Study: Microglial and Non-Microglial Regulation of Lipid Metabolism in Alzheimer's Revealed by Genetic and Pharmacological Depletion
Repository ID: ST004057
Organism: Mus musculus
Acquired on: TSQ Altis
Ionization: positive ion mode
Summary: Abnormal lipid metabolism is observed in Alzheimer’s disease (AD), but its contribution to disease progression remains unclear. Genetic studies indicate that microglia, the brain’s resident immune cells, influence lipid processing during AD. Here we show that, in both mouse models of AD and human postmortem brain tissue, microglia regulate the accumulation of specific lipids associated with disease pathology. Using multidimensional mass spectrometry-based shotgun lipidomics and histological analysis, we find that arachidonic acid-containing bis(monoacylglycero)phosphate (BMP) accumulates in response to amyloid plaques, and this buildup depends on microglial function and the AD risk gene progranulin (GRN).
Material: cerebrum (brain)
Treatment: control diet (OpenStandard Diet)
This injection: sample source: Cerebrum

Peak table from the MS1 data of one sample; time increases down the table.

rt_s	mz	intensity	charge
349	607.0	2.4e5	-
349	602.4	2.4e5	-
349	949.0	2.3e5	-
349	923.0	2.2e5	-
349	607.8	1.7e5	-
349	894.8	2.7e5	-
349	617.7	2.4e5	-
349	983.7	2.3e5	-
349	634.1	2.1e5	-
349	614.0	1.8e5	-
350	917.9	2.5e5	-
350	716.1	2.4e5	-
350	997.9	2.4e5	-
350	649.5	2.4e5	-
350	616.8	1.9e5	-
351	636.9	2.7e5	-
351	610.9	2.1e5	-
351	684.8	2.0e5	-
352	985.8	2.7e5	1
352	960.6	2.6e5	-
352	924.1	2.5e5	-
352	962.1	2.4e5	-
353	864.0	2.6e5	-
353	991.6	2.3e5	-
354	659.5	2.6e5	-
354	613.1	2.5e5	-
354	892.1	2.3e5	-
354	874.1	2.2e5	-
354	651.1	2.0e5	-
354	881.9	2.7e5	-
354	981.4	2.6e5	-
354	985.3	2.6e5	-
355	994.5	2.6e5	-
355	929.4	2.5e5	-
355	994.1	2.4e5	-
355	877.2	2.3e5	-
356	875.0	2.5e5	-
356	650.4	2.3e5	-
356	907.3	2.2e5	-
356	608.3	1.7e5	-
